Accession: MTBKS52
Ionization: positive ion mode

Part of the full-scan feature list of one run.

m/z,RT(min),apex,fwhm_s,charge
199.989,8.87,6.1e0,5,-
149.955,8.89,7.9e0,4,-
156.969,8.90,1.5e1,5,-
144.988,8.90,6.9e0,7,-
182.976,8.90,1.7e1,6,-
101.071,8.90,8.1e0,4,-
100.513,8.91,1.8e1,3,-
165.986,8.91,8.1e0,9,-
100.511,8.93,1.3e1,6,-
114.969,8.94,1.0e1,6,-
171.995,8.94,1.0e1,3,-
113.018,8.94,8.1e0,6,-
112.967,8.95,1.7e1,3,-
116.978,8.96,7.1e0,5,-
128.954,8.97,5.4e1,5,-
137.990,8.97,6.2e0,5,-
143.958,8.98,1.7e1,3,-
355.224,8.99,8.1e0,5,-
117.963,9.00,8.1e0,4,-
117.934,9.00,7.1e0,4,-
130.013,9.01,2.1e1,24,-
100.515,9.01,2.0e1,7,-
100.018,9.01,8.1e0,4,-
165.994,9.01,7.9e0,5,-
101.076,9.01,6.1e0,3,-
112.518,9.03,1.2e1,10,-
267.115,9.04,3.6e1,4,-
141.964,9.04,3.4e1,4,-
389.167,9.04,2.9e1,4,-
281.090,9.04,1.6e1,6,-
241.887,9.04,1.5e1,3,-
115.967,9.05,2.2e1,17,-
410.145,9.06,3.7e1,5,-
419.209,9.06,3.3e1,5,-
154.988,9.06,1.9e1,5,-
791.313,9.07,7.1e0,3,-
117.938,9.07,6.1e0,6,-
369.160,9.08,1.3e1,7,-
434.233,9.09,1.4e1,3,-
484.073,9.09,6.1e0,4,-
147.061,9.09,6.1e0,4,-
112.960,9.10,1.6e1,3,-
258.871,9.10,1.0e1,4,-
267.118,9.11,3.7e1,8,-
140.960,9.11,1.1e1,4,-
114.973,9.11,1.0e1,9,-
113.013,9.11,6.1e0,4,-
112.021,9.12,4.4e1,39,-
425.114,9.12,2.3e1,12,-
795.282,9.12,1.9e1,8,-
288.276,9.12,1.2e1,4,-
158.003,9.12,4.2e1,27,-
102.099,9.12,6.1e0,6,-
474.224,9.13,3.9e1,4,-
321.029,9.13,7.3e0,9,-
100.516,9.14,2.0e1,4,-
145.961,9.14,6.1e0,6,-
391.265,9.14,6.1e0,5,-
110.023,9.15,3.0e1,22,-
790.318,9.16,2.0e1,6,-
112.019,9.17,3.6e1,3,-
486.070,9.17,1.9e1,5,-
122.078,9.17,6.1e0,5,-
121.068,9.17,3.7e1,12,-
111.991,9.17,1.6e1,3,-
474.215,9.19,3.8e1,4,-
369.153,9.19,1.6e1,3,-
102.017,9.19,1.6e1,16,-
117.972,9.19,6.1e0,3,-
159.968,9.20,1.4e1,11,-
131.973,9.20,8.1e0,5,-
112.526,9.20,7.1e0,5,-
113.969,9.23,5.8e1,62,-
475.230,9.23,8.9e0,4,-
114.978,9.23,1.0e1,4,-
258.887,9.24,1.1e1,5,-
125.970,9.24,8.1e0,3,-
241.888,9.26,1.4e1,3,-
112.521,9.26,8.1e0,8,-
128.954,9.28,5.1e1,39,-
182.984,9.28,1.5e1,7,-
111.989,9.28,1.9e1,10,-
101.075,9.29,8.1e0,7,-
186.958,9.32,4.7e1,19,-
171.991,9.32,1.5e1,9,-
432.206,9.35,9.1e0,4,-
149.956,9.35,7.5e0,10,-
145.935,9.36,1.5e1,3,-
156.968,9.36,8.1e0,4,-
143.041,9.39,6.1e0,5,-
169.979,9.39,2.3e1,6,-
113.019,9.39,1.0e1,13,-
141.962,9.40,3.8e1,21,-
158.001,9.40,3.1e1,7,-
100.017,9.40,7.1e0,5,-
115.970,9.41,1.7e1,9,-
112.966,9.41,1.6e1,5,-
141.966,9.43,3.9e1,8,-
102.018,9.44,1.7e1,9,-
101.073,9.44,7.6e0,5,-
144.982,9.44,6.1e0,4,-
139.989,9.45,1.9e1,4,-
158.007,9.45,3.0e1,5,-
117.964,9.45,1.0e1,4,-
153.977,9.45,1.0e1,4,-
176.968,9.46,8.1e0,5,-
186.954,9.47,4.4e1,2,-
171.994,9.47,1.4e1,6,-
159.970,9.48,1.4e1,7,-
169.979,9.49,1.4e1,4,-
141.963,9.52,5.2e1,8,-
101.072,9.52,9.1e0,3,-
111.986,9.53,1.9e1,5,-
154.991,9.54,1.8e1,6,-
137.968,9.54,7.1e0,4,-
117.966,9.56,9.6e0,3,-
110.022,9.57,3.0e1,33,-
114.982,9.59,1.1e1,2,-
113.968,9.61,5.3e1,6,-
130.970,9.61,4.9e1,11,-
139.991,9.61,2.4e1,6,-
111.525,9.61,2.2e1,21,-
391.275,9.61,6.1e0,2,-
130.012,9.62,2.1e1,9,-
143.042,9.62,9.0e0,6,-
112.966,9.63,1.3e1,7,-
113.020,9.63,1.0e1,5,-
110.025,9.64,2.9e1,5,-
111.988,9.66,1.7e1,6,-
149.951,9.66,1.3e1,4,-
199.981,9.66,6.5e0,6,-
112.521,9.67,1.0e1,15,-
101.076,9.67,9.1e0,4,-
130.971,9.68,4.3e1,11,-
115.968,9.72,2.3e1,21,-
140.962,9.72,7.7e0,5,-
156.971,9.73,8.1e0,2,-
110.524,9.73,7.1e0,3,-
145.939,9.74,1.7e1,5,-
117.940,9.74,6.9e0,10,-
139.988,9.75,2.7e1,7,-
208.939,9.76,8.1e0,3,-
111.987,9.78,1.5e1,5,-
102.019,9.78,1.2e1,4,-
149.024,9.80,6.1e0,5,-
130.011,9.81,2.1e1,5,-
139.994,9.81,1.9e1,7,-
183.080,9.83,1.5e1,7,-
158.009,9.83,3.0e1,5,-
199.986,9.84,7.6e0,4,-
157.000,9.84,6.1e0,3,-
143.963,9.85,1.6e1,6,-
169.977,9.86,1.3e1,7,-
154.988,9.87,1.5e1,3,-
182.986,9.88,1.7e1,4,-
186.960,9.89,4.7e1,7,-
130.972,9.90,5.0e1,4,-
139.987,9.90,2.2e1,3,-
117.968,9.90,1.3e1,5,-
128.953,9.91,3.8e1,5,-
111.986,9.91,1.2e1,6,-
130.012,9.92,1.4e1,5,-
116.976,9.92,8.1e0,5,-
141.963,9.93,4.2e1,7,-
130.970,9.94,4.2e1,19,-
101.076,9.94,9.6e0,3,-
165.987,9.94,8.1e0,6,-
138.986,9.97,9.1e0,4,-
128.957,9.98,4.5e1,20,-
115.976,9.98,1.7e1,6,-
142.992,10.00,7.1e0,6,-
186.959,10.00,4.1e1,4,-
143.037,10.01,1.1e1,2,-
158.006,10.02,3.4e1,21,-
110.024,10.02,3.2e1,26,-
139.991,10.03,3.3e1,7,-
258.875,10.03,9.0e0,7,-
241.883,10.04,1.3e1,6,-
149.027,10.04,7.1e0,4,-
303.879,10.04,6.1e0,4,-
184.983,10.05,1.4e1,5,-
111.986,10.06,2.3e1,7,-
112.955,10.06,9.1e0,5,-
102.017,10.06,9.0e0,7,-
100.015,10.07,9.1e0,11,-
100.514,10.08,2.7e1,24,-
143.047,10.08,6.1e0,4,-
101.073,10.08,6.1e0,5,-
117.966,10.10,1.0e1,5,-
128.954,10.11,3.4e1,5,-
143.967,10.11,2.1e1,7,-
115.973,10.11,2.0e1,6,-
182.969,10.12,1.8e1,3,-
139.990,10.13,2.5e1,7,-
111.524,10.14,2.4e1,10,-
169.978,10.15,1.4e1,9,-
156.969,10.16,1.0e1,3,-
184.982,10.16,1.8e1,6,-
165.984,10.16,8.1e0,7,-
114.971,10.18,1.0e1,3,-
169.983,10.18,9.6e0,3,-
295.214,10.18,6.4e0,6,-
337.223,10.19,5.0e1,4,-
191.180,10.19,1.2e1,5,-
297.238,10.19,8.1e0,6,-
141.010,10.19,7.1e0,3,-
141.961,10.21,4.1e1,6,1
695.345,10.22,1.5e1,5,-
367.634,10.22,9.6e0,4,-
699.307,10.22,5.0e1,6,1
497.278,10.22,2.7e1,3,-
701.291,10.22,1.4e1,5,-
100.017,10.22,8.4e0,11,-
130.971,10.23,4.1e1,18,-
659.324,10.23,2.6e1,4,-
186.954,10.24,3.6e1,4,-
111.991,10.25,1.9e1,5,-
102.022,10.25,1.6e1,4,-
113.020,10.25,1.6e1,8,-
112.522,10.26,1.2e1,7,-
346.281,10.27,3.3e1,6,-
135.121,10.27,9.1e0,9,-
143.040,10.27,7.1e0,5,-
111.523,10.27,1.9e1,3,-
337.220,10.28,5.9e1,11,-
381.247,10.28,4.2e1,14,-
695.364,10.28,8.9e0,4,-
141.963,10.29,4.4e1,11,-
130.015,10.29,2.0e1,4,-
112.962,10.29,1.5e1,3,-
159.969,10.29,1.3e1,9,-
101.079,10.29,1.0e1,12,-
139.991,10.30,2.8e1,7,-
367.133,10.30,2.0e1,6,-
354.261,10.30,1.8e1,3,-
730.236,10.32,3.3e1,9,-
282.897,10.33,6.1e0,5,-
694.346,10.34,3.5e1,11,-
404.319,10.35,2.0e1,3,-
382.245,10.35,8.1e0,6,-
110.525,10.35,7.1e0,5,-
112.523,10.37,1.0e1,3,-
241.880,10.38,1.3e1,3,-
337.226,10.38,3.4e1,4,-
114.974,10.38,8.1e0,2,-
571.191,10.38,7.1e0,5,-
101.507,10.38,6.1e0,3,-
186.960,10.39,4.6e1,15,-
158.005,10.39,3.6e1,14,-
111.525,10.39,2.3e1,12,-
154.990,10.40,1.8e1,3,-
143.964,10.40,1.7e1,6,-
404.307,10.41,2.0e1,4,-
101.074,10.41,1.1e1,4,-
112.961,10.41,1.0e1,6,-
110.528,10.41,6.1e0,5,-
111.991,10.42,1.4e1,4,-
515.299,10.42,6.1e0,5,-
115.971,10.43,2.2e1,31,-
126.968,10.43,6.6e0,2,-
243.883,10.44,9.1e0,6,-
145.947,10.45,1.6e1,4,-
694.352,10.46,5.0e1,3,-
730.237,10.46,3.6e1,5,1
659.324,10.46,2.5e1,6,-
367.128,10.46,2.2e1,6,2
261.214,10.46,2.0e1,8,-
702.307,10.46,6.1e0,4,-
354.262,10.47,2.5e1,9,-
359.219,10.49,6.1e0,4,-
128.956,10.49,3.8e1,34,-
113.021,10.49,1.1e1,4,-
141.962,10.50,4.1e1,6,-
695.343,10.50,1.9e1,11,-
112.520,10.50,8.1e0,5,-
520.258,10.52,3.8e1,4,-
154.984,10.52,1.4e1,6,-
100.018,10.52,6.6e0,3,-
701.304,10.54,1.1e1,4,-
142.989,10.54,6.1e0,3,-
111.986,10.55,2.0e1,3,-
102.018,10.55,1.0e1,4,-
243.879,10.56,9.1e0,3,-
731.263,10.56,8.6e0,5,-
158.003,10.57,2.8e1,3,-
114.974,10.57,8.1e0,4,-
477.255,10.58,2.5e1,5,-
113.969,10.59,4.7e1,34,-
130.971,10.59,2.9e1,12,-
241.877,10.60,1.4e1,4,-
695.357,10.60,1.5e1,4,-
102.024,10.61,1.3e1,6,-
171.993,10.62,9.1e0,5,-
139.992,10.63,3.3e1,17,-
143.961,10.63,2.6e1,8,-
137.969,10.63,6.1e0,4,-
112.960,10.64,8.9e0,4,-
452.196,10.64,6.7e0,5,-
130.016,10.65,1.9e1,5,-
701.304,10.65,1.0e1,3,-
468.281,10.65,6.1e0,5,-
699.311,10.66,4.7e1,5,-
186.964,10.67,3.3e1,7,-
694.359,10.67,2.8e1,8,-
112.519,10.67,9.1e0,4,-
115.969,10.68,2.1e1,5,-
115.971,10.70,2.6e1,8,-
116.985,10.70,6.1e0,2,-
730.226,10.71,2.5e1,9,-
101.073,10.71,9.2e0,5,-
112.524,10.71,1.4e1,2,-
130.012,10.72,2.6e1,9,-
171.143,10.72,6.1e0,5,-
353.251,10.73,5.3e1,8,-
141.963,10.74,4.5e1,7,-
156.990,10.74,7.1e0,7,-
144.992,10.75,6.1e0,5,-
114.977,10.75,6.1e0,6,-
113.023,10.76,7.9e0,6,-
112.961,10.77,1.4e1,6,-
476.246,10.78,4.8e1,7,-
101.080,10.78,1.2e1,8,-
165.986,10.79,8.3e0,6,-
158.008,10.80,3.1e1,11,-
241.883,10.80,1.2e1,4,-
159.958,10.80,7.5e0,6,-
141.959,10.82,3.8e1,5,-
145.953,10.82,1.2e1,5,-
144.983,10.82,8.7e0,2,-
102.035,10.87,9.5e0,6,-
141.964,10.87,4.7e1,4,-
102.019,10.87,1.0e1,5,-
144.989,10.88,7.1e0,4,-
139.989,10.90,2.5e1,10,-
258.874,10.90,9.1e0,5,-
169.974,10.91,1.0e1,4,-
171.996,10.91,7.1e0,9,-
141.001,10.93,2.1e1,4,-
130.015,10.93,1.6e1,9,-
110.520,10.93,6.5e0,6,-
111.528,10.93,2.2e1,5,-
142.989,10.94,8.2e0,3,-
130.009,10.96,1.4e1,8,-
101.514,10.96,7.1e0,4,-
149.961,10.98,7.6e0,5,-
278.217,10.99,2.8e1,4,-
130.970,10.99,2.8e1,6,-
101.013,10.99,7.1e0,5,-
348.117,11.00,6.1e0,4,-
143.036,11.02,7.1e0,4,-
111.523,11.03,2.1e1,9,-
487.221,11.03,2.0e1,3,-
241.882,11.03,1.1e1,3,-
528.200,11.03,1.1e1,4,-
110.023,11.04,3.2e1,79,-
141.990,11.04,1.2e1,3,-
140.956,11.05,7.1e0,4,-
139.989,11.08,3.0e1,7,-
186.966,11.09,3.2e1,5,-
112.522,11.09,1.4e1,9,-
113.017,11.09,1.2e1,7,-
158.006,11.09,3.2e1,18,-
130.012,11.09,1.7e1,10,-
128.955,11.10,3.5e1,13,-
102.021,11.10,1.7e1,5,-
243.880,11.10,1.0e1,4,-
143.964,11.11,2.5e1,18,-
337.261,11.11,1.7e1,4,-
126.965,11.11,7.1e0,3,-
141.964,11.12,3.8e1,3,-
101.075,11.12,1.6e1,5,-
505.221,11.15,3.7e1,3,-
113.970,11.15,4.7e1,35,1
113.023,11.15,1.5e1,5,-
100.017,11.16,1.1e1,23,-
561.119,11.16,8.1e0,4,-
101.082,11.17,9.8e0,4,-
522.318,11.19,3.2e1,4,-
580.263,11.19,1.4e1,3,-
140.997,11.20,1.5e1,5,-
602.228,11.20,6.1e0,2,-
334.229,11.20,3.9e1,3,-
480.263,11.20,9.1e0,5,-
141.961,11.21,3.8e1,5,-
527.203,11.22,4.2e1,10,-
154.994,11.22,1.5e1,5,-
117.970,11.22,6.8e0,7,-
505.229,11.23,4.3e1,7,-
111.986,11.24,1.6e1,5,-
334.237,11.26,3.5e1,4,-
100.514,11.26,3.0e1,61,-
639.143,11.26,9.2e0,4,-
137.969,11.26,6.9e0,4,-
558.150,11.26,1.2e1,5,-
110.522,11.26,6.7e0,5,-
537.275,11.27,2.7e1,6,-
143.967,11.27,2.4e1,5,-
102.021,11.27,1.1e1,4,-
143.962,11.28,2.2e1,8,-
542.293,11.28,1.4e1,4,-
